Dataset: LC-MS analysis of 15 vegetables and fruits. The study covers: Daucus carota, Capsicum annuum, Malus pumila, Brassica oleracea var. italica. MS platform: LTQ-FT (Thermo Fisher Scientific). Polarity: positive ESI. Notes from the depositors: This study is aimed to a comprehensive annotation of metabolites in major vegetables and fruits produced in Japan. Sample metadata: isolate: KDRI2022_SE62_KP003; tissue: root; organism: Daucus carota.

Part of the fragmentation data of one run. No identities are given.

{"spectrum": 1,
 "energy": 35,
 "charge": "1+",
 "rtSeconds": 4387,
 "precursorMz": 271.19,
 "peakList": {"76.84": 5,"96.99": 6,"108.96": 4,"129.11": 3,"143.00": 5,"146.99": 10,"154.99": 5,"157.06": 8,"171.06": 5,"193.09": 5,"211.10": 5,"215.24": 4,"225.05": 7,"229.12": 12,"235.07": 5,"253.05": 100}}

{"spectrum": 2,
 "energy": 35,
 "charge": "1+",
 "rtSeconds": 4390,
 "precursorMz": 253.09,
 "peakList": {"128.99": 5,"129.94": 16,"150.94": 100,"151.88": 78,"152.97": 8,"167.98": 9,"169.90": 7,"179.89": 5,"183.12": 6,"198.13": 5,"206.02": 5,"208.13": 5,"211.09": 7,"212.89": 5,"221.91": 6,"226.11": 23,"236.02": 11,"239.04": 15}}

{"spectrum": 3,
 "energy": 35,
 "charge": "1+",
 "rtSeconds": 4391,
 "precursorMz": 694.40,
 "peakList": {"261.28": 13,"335.45": 29,"351.03": 11,"353.26": 100,"442.40": 8,"497.14": 50,"514.79": 39,"532.30": 8,"595.52": 12,"631.13": 9,"634.46": 8,"635.44": 16,"648.35": 13,"659.46": 9,"661.40": 16,"676.62": 32,"677.41": 9,"685.46": 7}}

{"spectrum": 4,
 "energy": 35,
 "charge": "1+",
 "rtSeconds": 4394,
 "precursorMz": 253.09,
 "peakList": {"128.93": 7,"129.86": 12,"150.94": 86,"152.00": 100,"152.99": 6,"168.39": 5,"195.13": 5,"198.09": 5,"209.91": 5,"222.18": 4,"226.22": 12,"239.08": 22,"240.27": 5,"253.38": 23}}

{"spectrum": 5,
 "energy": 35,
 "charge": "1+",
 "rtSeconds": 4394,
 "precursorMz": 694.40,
 "peakList": {"243.20": 12,"261.23": 16,"308.28": 3,"309.10": 3,"335.29": 13,"353.23": 100,"405.17": 3,"497.26": 9,"513.84": 5,"515.00": 20,"635.56": 4,"659.26": 3,"664.73": 4,"676.52": 34}}

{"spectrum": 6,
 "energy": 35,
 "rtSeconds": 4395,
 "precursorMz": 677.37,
 "peakList": {"295.33": 35,"324.22": 47,"353.41": 35,"402.78": 31,"497.19": 59,"511.99": 47,"515.16": 41,"535.67": 68,"557.00": 37,"559.20": 33,"573.25": 30,"583.86": 47,"595.32": 100,"633.54": 82,"641.53": 97,"645.47": 43,"659.05": 52,"659.84": 51}}

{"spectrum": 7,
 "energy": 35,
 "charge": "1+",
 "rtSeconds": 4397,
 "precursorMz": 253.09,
 "peakList": {"102.99": 5,"104.70": 3,"128.93": 5,"129.87": 10,"150.95": 100,"151.97": 96,"167.08": 5,"167.94": 6,"186.12": 4,"188.17": 4,"195.19": 4,"197.00": 5,"198.01": 5,"225.43": 7,"226.15": 9,"236.13": 4,"239.15": 23,"253.14": 20}}

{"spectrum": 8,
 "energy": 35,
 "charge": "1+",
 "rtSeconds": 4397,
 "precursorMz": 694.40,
 "peakList": {"243.15": 11,"261.19": 29,"335.07": 7,"353.27": 100,"479.50": 4,"497.33": 26,"513.20": 5,"514.32": 21,"515.06": 17,"659.24": 18,"676.53": 33}}

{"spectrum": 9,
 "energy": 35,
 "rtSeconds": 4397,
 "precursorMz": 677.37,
 "peakList": {"255.31": 70,"344.80": 57,"380.90": 49,"411.37": 60,"437.13": 38,"466.51": 35,"515.43": 42,"516.31": 41,"547.39": 100,"587.80": 52,"591.03": 39,"613.07": 34,"616.51": 54,"622.42": 53,"647.43": 33,"650.64": 44,"658.76": 49,"659.55": 64}}

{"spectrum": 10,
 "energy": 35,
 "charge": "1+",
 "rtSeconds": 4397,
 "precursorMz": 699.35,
 "peakList": {"347.18": 4,"537.34": 100,"538.35": 18}}

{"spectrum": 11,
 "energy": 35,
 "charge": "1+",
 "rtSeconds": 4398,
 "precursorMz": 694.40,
 "peakList": {"244.07": 5,"262.21": 5,"291.16": 4,"335.26": 5,"339.18": 7,"353.24": 23,"354.22": 18,"480.06": 3,"498.44": 5,"501.17": 100,"502.36": 4,"514.79": 5,"515.99": 7,"557.20": 6,"651.36": 35,"659.93": 4,"676.87": 4}}

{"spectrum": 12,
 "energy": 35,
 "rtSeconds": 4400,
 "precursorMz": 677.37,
 "peakList": {"338.46": 19,"344.88": 17,"362.37": 18,"365.27": 19,"408.09": 18,"413.43": 76,"425.41": 62,"428.12": 13,"475.32": 19,"479.17": 21,"497.04": 66,"515.29": 60,"533.46": 13,"550.94": 38,"584.55": 14,"591.45": 18,"626.18": 49,"659.32": 100}}

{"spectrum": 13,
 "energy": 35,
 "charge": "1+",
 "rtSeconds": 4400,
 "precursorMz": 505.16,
 "peakList": {"183.84": 16,"252.90": 27,"285.18": 15,"297.08": 14,"299.28": 14,"309.20": 15,"339.48": 13,"357.15": 23,"358.27": 17,"359.24": 13,"373.33": 17,"385.37": 21,"427.30": 17,"431.11": 21,"460.42": 21,"486.53": 20,"487.29": 100,"488.29": 14}}

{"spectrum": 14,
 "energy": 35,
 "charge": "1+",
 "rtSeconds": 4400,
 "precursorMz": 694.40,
 "peakList": {"261.25": 5,"262.09": 4,"339.14": 5,"353.15": 11,"354.34": 14,"459.30": 3,"501.18": 100,"514.75": 3,"515.79": 3,"557.11": 4,"651.17": 37,"676.45": 7,"677.47": 5}}

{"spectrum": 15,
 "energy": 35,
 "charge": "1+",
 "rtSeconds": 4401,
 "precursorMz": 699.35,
 "peakList": {"347.19": 4,"537.33": 100,"538.36": 16}}

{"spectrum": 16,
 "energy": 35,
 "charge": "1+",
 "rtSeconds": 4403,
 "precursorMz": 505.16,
 "peakList": {"205.23": 16,"248.93": 20,"253.11": 100,"270.98": 43,"291.86": 24,"296.91": 20,"319.52": 20,"375.16": 16,"412.19": 22,"431.21": 19,"443.63": 22,"447.07": 23,"461.33": 35,"462.86": 24,"469.40": 16,"473.10": 23,"487.02": 90,"487.65": 35}}

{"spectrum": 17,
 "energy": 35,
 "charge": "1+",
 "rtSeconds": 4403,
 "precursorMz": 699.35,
 "peakList": {"347.14": 3,"537.34": 100,"538.32": 15}}

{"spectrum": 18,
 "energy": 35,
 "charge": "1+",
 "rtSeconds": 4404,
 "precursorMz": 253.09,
 "peakList": {"105.01": 4,"128.84": 17,"130.00": 18,"149.17": 4,"150.92": 32,"151.96": 85,"152.92": 100,"154.03": 6,"156.17": 4,"171.25": 6,"180.06": 5,"183.13": 4,"183.99": 5,"187.04": 4,"227.16": 15,"237.04": 8,"239.08": 8,"240.08": 22}}

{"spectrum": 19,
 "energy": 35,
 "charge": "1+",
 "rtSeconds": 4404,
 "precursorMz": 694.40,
 "peakList": {"353.21": 8,"354.19": 6,"501.09": 100,"502.03": 4,"514.93": 3,"651.20": 31,"676.48": 4,"677.54": 5}}

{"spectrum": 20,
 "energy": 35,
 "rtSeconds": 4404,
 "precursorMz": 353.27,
 "peakList": {"148.97": 4,"159.10": 3,"163.06": 5,"173.04": 4,"177.07": 4,"243.17": 34,"261.16": 100,"263.21": 6,"279.22": 9,"317.24": 3,"335.28": 26}}

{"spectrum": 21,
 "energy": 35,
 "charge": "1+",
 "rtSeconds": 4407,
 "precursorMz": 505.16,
 "peakList": {"184.08": 24,"243.17": 9,"253.14": 82,"267.26": 10,"276.48": 14,"314.82": 9,"343.22": 16,"357.26": 20,"361.15": 12,"375.93": 13,"431.09": 17,"443.30": 13,"447.21": 11,"459.37": 10,"461.31": 15,"473.39": 16,"486.34": 9,"487.28": 100}}

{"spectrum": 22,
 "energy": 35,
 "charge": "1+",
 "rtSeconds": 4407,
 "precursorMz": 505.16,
 "peakList": {"183.05": 4,"208.98": 4,"217.13": 3,"253.07": 100,"254.13": 99,"264.70": 5,"361.17": 3,"365.54": 3,"431.30": 4,"487.44": 16,"488.49": 5}}

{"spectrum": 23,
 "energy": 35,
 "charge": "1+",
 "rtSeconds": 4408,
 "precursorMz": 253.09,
 "peakList": {"103.46": 4,"104.91": 3,"128.94": 6,"129.92": 13,"130.99": 8,"150.90": 35,"151.90": 100,"152.98": 90,"166.93": 3,"168.37": 8,"169.35": 6,"170.98": 5,"184.15": 7,"186.88": 13,"199.09": 4,"227.01": 27,"237.26": 7,"239.85": 26}}

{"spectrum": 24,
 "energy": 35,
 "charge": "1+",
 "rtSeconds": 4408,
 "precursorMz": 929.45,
 "peakList": {"397.29": 48,"556.31": 41,"593.29": 47,"633.76": 100,"646.94": 28,"677.03": 28,"701.49": 46,"715.59": 54,"741.15": 53,"751.40": 39,"767.35": 15,"827.10": 28,"855.04": 52,"873.26": 10,"885.75": 26,"929.70": 24}}

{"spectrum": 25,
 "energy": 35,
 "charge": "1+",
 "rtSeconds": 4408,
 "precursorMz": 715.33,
 "peakList": {"243.00": 34,"293.08": 34,"351.29": 44,"353.08": 80,"381.00": 31,"437.15": 42,"453.87": 34,"455.24": 68,"460.32": 52,"463.10": 67,"480.35": 40,"553.18": 54,"587.97": 42,"628.48": 31,"630.16": 64,"641.17": 51,"696.61": 92,"697.37": 100}}

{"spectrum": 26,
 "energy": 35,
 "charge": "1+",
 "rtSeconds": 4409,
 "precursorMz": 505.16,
 "peakList": {"253.08": 78,"254.05": 100,"487.50": 6,"488.39": 3}}

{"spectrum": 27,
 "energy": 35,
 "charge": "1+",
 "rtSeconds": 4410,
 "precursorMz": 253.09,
 "peakList": {"102.90": 5,"128.97": 7,"129.92": 13,"130.85": 10,"150.90": 49,"151.97": 72,"153.03": 100,"154.07": 5,"185.24": 5,"186.32": 8,"194.01": 5,"195.20": 6,"199.02": 6,"227.02": 14,"237.16": 9,"239.05": 8,"240.17": 39,"252.85": 6}}

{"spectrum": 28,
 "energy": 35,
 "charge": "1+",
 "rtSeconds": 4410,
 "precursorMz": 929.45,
 "peakList": {"277.34": 72,"323.49": 36,"419.07": 17,"562.25": 17,"668.32": 51,"671.24": 100,"675.58": 28,"715.33": 41,"718.35": 32,"739.72": 67,"807.73": 41,"825.04": 45,"839.28": 14,"842.38": 26,"862.62": 29,"881.04": 20}}

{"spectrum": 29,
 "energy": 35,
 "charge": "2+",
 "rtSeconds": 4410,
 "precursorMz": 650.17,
 "peakList": {"398.01": 5,"524.03": 100,"524.72": 4}}

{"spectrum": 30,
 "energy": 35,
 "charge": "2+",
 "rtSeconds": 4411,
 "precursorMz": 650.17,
 "peakList": {"398.01": 8,"524.07": 100}}

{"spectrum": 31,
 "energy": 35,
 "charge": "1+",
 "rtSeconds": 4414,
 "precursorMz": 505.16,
 "peakList": {"253.08": 100,"254.06": 83,"488.31": 5}}

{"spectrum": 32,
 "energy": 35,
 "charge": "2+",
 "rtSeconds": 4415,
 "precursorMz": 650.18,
 "peakList": {"398.00": 9,"524.05": 100}}

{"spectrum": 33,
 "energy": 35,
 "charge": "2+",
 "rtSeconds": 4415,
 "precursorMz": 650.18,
 "peakList": {"397.97": 5,"524.04": 100}}

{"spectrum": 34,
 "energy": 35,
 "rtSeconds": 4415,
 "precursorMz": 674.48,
 "peakList": {"253.06": 16,"322.20": 5,"363.16": 5,"395.41": 11,"408.85": 8,"419.22": 5,"421.92": 15,"454.81": 7,"513.44": 9,"547.87": 100,"548.57": 34,"549.63": 8,"577.24": 6,"610.55": 12,"629.28": 10,"633.22": 7,"643.64": 7,"645.96": 9}}

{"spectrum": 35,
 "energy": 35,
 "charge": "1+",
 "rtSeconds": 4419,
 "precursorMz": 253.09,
 "peakList": {"129.80": 12,"150.94": 100,"151.95": 88,"152.94": 10,"168.08": 6,"169.05": 4,"170.22": 3,"179.11": 5,"186.22": 5,"198.06": 8,"226.06": 17,"238.22": 3,"239.13": 31,"253.11": 15}}

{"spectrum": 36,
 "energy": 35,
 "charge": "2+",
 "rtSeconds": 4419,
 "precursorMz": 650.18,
 "peakList": {"398.00": 9,"524.02": 100}}

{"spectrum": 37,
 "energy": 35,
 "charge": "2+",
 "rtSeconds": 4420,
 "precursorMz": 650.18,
 "peakList": {"397.99": 4,"524.06": 100}}

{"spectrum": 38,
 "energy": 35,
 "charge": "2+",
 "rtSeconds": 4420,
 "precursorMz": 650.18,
 "peakList": {"524.40": 100}}

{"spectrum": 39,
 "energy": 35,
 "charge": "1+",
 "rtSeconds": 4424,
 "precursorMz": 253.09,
 "peakList": {"92.05": 4,"102.90": 3,"129.05": 7,"129.95": 17,"150.87": 83,"151.99": 100,"155.02": 4,"166.11": 5,"167.14": 8,"167.95": 4,"170.02": 5,"180.00": 5,"182.91": 4,"226.04": 13,"238.78": 26}}

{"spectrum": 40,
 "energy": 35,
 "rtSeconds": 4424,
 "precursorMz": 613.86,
 "peakList": {"223.03": 21,"343.13": 24,"353.48": 20,"358.99": 23,"361.02": 100,"439.11": 26,"470.90": 19,"483.42": 22,"487.18": 77,"491.31": 26,"523.33": 20,"525.46": 22,"556.41": 30,"566.74": 36,"568.33": 57,"590.93": 25,"595.12": 68,"596.02": 81}}

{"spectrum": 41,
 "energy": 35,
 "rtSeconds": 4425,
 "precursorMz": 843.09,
 "peakList": {"263.08": 3,"464.93": 4,"572.21": 11,"573.06": 10,"589.26": 9,"590.17": 100,"591.17": 28,"591.89": 6,"704.21": 8,"716.26": 12,"717.44": 10,"824.58": 10,"825.75": 3}}

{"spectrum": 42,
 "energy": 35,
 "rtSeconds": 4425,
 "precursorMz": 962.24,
 "peakList": {"526.96": 23,"564.44": 23,"603.02": 17,"608.97": 15,"707.63": 20,"713.20": 15,"745.64": 19,"815.53": 48,"823.03": 51,"831.56": 26,"897.94": 18,"898.76": 68,"917.53": 29,"926.35": 15,"929.67": 100,"934.51": 12,"944.97": 14,"961.92": 36}}

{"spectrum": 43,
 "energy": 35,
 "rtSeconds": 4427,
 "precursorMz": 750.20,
 "peakList": {"411.09": 23,"423.18": 36,"429.57": 29,"475.22": 31,"481.53": 31,"498.23": 68,"539.05": 34,"568.50": 23,"623.79": 100,"652.59": 22,"661.14": 35,"675.24": 64,"689.47": 43,"697.48": 27,"719.17": 46,"731.97": 84,"732.91": 22,"740.56": 31}}

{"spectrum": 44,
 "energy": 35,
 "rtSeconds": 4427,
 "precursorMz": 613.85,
 "peakList": {"295.40": 17,"342.15": 52,"343.13": 34,"353.01": 16,"360.42": 20,"361.13": 31,"369.27": 18,"439.01": 19,"439.93": 14,"487.39": 23,"511.39": 18,"553.31": 20,"555.33": 17,"567.14": 13,"567.91": 18,"581.34": 15,"595.14": 100,"596.09": 22}}

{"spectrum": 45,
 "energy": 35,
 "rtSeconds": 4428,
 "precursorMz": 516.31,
 "peakList": {"183.99": 36,"390.34": 25,"398.89": 5,"498.31": 100}}

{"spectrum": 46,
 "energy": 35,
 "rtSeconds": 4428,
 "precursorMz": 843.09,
 "peakList": {"378.17": 5,"497.54": 4,"574.32": 5,"589.48": 32,"590.21": 100,"591.04": 26,"602.32": 4,"695.64": 4,"704.03": 6,"782.77": 7,"796.98": 11,"806.25": 6,"811.17": 9,"812.22": 4,"812.92": 6,"824.47": 8,"825.23": 5,"843.48": 4}}

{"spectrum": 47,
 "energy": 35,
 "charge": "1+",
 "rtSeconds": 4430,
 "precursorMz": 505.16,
 "peakList": {"249.32": 28,"251.17": 22,"253.20": 100,"277.32": 23,"299.19": 40,"303.22": 17,"310.99": 22,"341.21": 17,"372.96": 29,"389.38": 25,"433.27": 28,"443.49": 17,"447.26": 67,"457.55": 18,"469.45": 31,"487.49": 54,"488.22": 23,"489.96": 25}}

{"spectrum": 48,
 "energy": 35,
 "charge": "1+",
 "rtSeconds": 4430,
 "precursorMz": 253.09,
 "peakList": {"128.91": 10,"129.98": 17,"131.10": 7,"150.92": 22,"151.94": 82,"152.95": 100,"153.90": 4,"167.07": 6,"169.07": 7,"170.97": 4,"180.78": 3,"198.36": 4,"199.18": 4,"226.08": 6,"227.14": 8,"237.10": 5,"239.19": 9,"240.10": 27}}

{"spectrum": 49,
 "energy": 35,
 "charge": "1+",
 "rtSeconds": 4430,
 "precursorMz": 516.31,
 "peakList": {"183.94": 36,"390.15": 3,"390.80": 4,"498.33": 100}}

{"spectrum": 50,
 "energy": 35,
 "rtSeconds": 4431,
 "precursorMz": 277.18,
 "peakList": {"235.10": 100}}

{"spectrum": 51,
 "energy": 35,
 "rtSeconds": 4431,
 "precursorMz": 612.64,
 "peakList": {"207.21": 18,"253.10": 42,"311.24": 20,"342.01": 53,"357.28": 20,"426.30": 23,"451.19": 19,"455.56": 23,"509.54": 23,"548.08": 25,"552.25": 25,"557.25": 22,"566.14": 23,"567.19": 17,"568.50": 20,"577.61": 19,"594.07": 100,"594.92": 85}}

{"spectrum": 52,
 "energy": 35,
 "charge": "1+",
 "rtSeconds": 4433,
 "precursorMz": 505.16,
 "peakList": {"197.12": 29,"253.13": 53,"297.05": 28,"309.58": 23,"319.27": 18,"329.34": 24,"357.13": 17,"430.61": 22,"431.21": 47,"445.16": 16,"447.54": 26,"450.82": 16,"459.37": 15,"469.89": 29,"472.97": 36,"487.21": 100,"487.96": 18,"502.59": 26}}

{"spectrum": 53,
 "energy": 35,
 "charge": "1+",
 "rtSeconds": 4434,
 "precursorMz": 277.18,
 "peakList": {"235.13": 100}}

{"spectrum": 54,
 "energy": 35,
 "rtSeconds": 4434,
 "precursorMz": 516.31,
 "peakList": {"184.04": 36,"498.31": 100}}

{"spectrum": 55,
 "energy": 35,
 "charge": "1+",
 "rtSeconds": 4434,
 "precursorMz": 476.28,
 "peakList": {"335.21": 100,"458.18": 4}}

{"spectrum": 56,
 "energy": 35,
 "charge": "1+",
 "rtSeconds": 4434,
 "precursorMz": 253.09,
 "peakList": {"129.97": 26,"130.90": 21,"151.10": 42,"152.01": 98,"152.97": 100,"155.01": 4,"179.13": 6,"179.98": 4,"185.11": 4,"191.18": 4,"196.93": 8,"197.95": 4,"199.24": 7,"209.02": 6,"211.02": 9,"227.08": 18,"237.12": 21,"239.94": 48}}

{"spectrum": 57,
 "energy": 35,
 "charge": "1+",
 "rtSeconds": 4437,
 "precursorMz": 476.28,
 "peakList": {"335.23": 100,"458.17": 3}}

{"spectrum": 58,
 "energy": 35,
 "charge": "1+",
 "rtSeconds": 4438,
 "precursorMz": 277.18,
 "peakList": {"235.11": 100}}

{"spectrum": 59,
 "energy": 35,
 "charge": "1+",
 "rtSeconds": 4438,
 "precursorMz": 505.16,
 "peakList": {"184.07": 31,"209.03": 24,"249.06": 36,"253.00": 58,"257.18": 26,"285.17": 40,"293.51": 40,"407.37": 43,"417.88": 32,"419.35": 25,"429.28": 35,"431.25": 43,"443.64": 28,"461.12": 58,"464.16": 34,"485.80": 44,"486.58": 100,"487.48": 62}}

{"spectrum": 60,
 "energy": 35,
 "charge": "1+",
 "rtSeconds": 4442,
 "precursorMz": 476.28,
 "peakList": {"335.24": 100,"458.24": 5}}

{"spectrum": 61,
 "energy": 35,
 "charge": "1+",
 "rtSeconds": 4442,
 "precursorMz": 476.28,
 "peakList": {"335.21": 14,"336.34": 100,"459.13": 6}}

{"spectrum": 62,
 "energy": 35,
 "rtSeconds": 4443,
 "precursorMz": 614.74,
 "peakList": {"273.91": 30,"293.06": 20,"338.22": 24,"339.24": 22,"346.30": 30,"355.31": 23,"398.15": 41,"422.41": 30,"479.09": 22,"532.85": 24,"536.18": 24,"540.47": 70,"557.23": 38,"567.66": 74,"582.05": 22,"584.58": 21,"596.54": 97,"597.21": 100}}

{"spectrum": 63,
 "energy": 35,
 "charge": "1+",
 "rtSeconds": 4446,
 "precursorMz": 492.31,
 "peakList": {"183.94": 34,"474.36": 100}}

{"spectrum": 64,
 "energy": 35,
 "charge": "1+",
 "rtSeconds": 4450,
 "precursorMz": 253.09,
 "peakList": {"123.05": 5,"128.91": 7,"129.95": 11,"150.86": 100,"151.88": 79,"152.97": 8,"168.05": 4,"170.04": 4,"186.10": 6,"198.10": 8,"211.90": 3,"225.88": 10,"236.19": 6,"239.05": 27,"253.08": 3}}

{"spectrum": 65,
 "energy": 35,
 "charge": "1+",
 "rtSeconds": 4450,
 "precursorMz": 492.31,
 "peakList": {"183.97": 45,"474.39": 100}}

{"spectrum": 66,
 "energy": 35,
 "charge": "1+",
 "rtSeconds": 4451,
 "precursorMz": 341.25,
 "peakList": {"307.28": 5,"325.22": 100}}

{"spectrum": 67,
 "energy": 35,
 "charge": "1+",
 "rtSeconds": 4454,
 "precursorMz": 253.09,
 "peakList": {"102.78": 5,"105.94": 3,"128.92": 15,"129.95": 15,"150.93": 100,"151.87": 99,"152.99": 14,"166.81": 5,"168.06": 9,"169.79": 4,"183.19": 4,"186.09": 4,"198.06": 9,"224.50": 4,"226.12": 23,"236.01": 11,"239.08": 28,"253.08": 16}}

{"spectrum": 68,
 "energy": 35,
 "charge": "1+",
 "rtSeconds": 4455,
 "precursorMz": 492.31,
 "peakList": {"184.06": 36,"474.32": 100}}

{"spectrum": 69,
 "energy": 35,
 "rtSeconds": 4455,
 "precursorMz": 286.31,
 "peakList": {"268.28": 100,"286.34": 4}}

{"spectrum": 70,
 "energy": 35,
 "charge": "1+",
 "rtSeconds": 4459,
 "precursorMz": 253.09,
 "peakList": {"129.16": 6,"129.92": 11,"150.94": 100,"152.04": 87,"153.18": 5,"168.12": 5,"169.94": 5,"183.16": 6,"190.16": 4,"195.12": 3,"197.00": 3,"198.05": 7,"209.91": 10,"225.10": 4,"226.26": 15,"235.93": 17,"239.07": 38,"239.98": 7}}

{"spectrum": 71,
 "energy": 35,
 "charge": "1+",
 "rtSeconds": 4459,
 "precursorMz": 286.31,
 "peakList": {"268.31": 100,"286.30": 4}}

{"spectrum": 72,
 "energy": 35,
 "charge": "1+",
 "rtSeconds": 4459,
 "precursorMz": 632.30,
 "peakList": {"204.07": 6,"220.02": 6,"295.14": 61,"307.01": 9,"326.30": 3,"348.08": 5,"349.11": 6,"356.21": 21,"361.22": 3,"382.25": 88,"384.37": 12,"389.29": 5,"400.20": 12,"417.22": 9,"429.28": 4,"439.30": 4,"485.17": 100,"557.37": 13}}

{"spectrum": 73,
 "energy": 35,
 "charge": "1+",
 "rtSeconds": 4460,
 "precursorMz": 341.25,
 "peakList": {"307.29": 3,"325.20": 100}}

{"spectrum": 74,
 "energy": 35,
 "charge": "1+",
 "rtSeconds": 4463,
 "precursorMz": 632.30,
 "peakList": {"204.06": 7,"295.15": 53,"300.32": 3,"307.01": 9,"347.21": 4,"348.13": 4,"356.28": 19,"382.24": 61,"384.38": 14,"400.13": 17,"416.41": 5,"429.37": 6,"439.34": 3,"484.63": 7,"485.26": 100,"503.25": 6,"557.45": 8,"613.81": 3}}
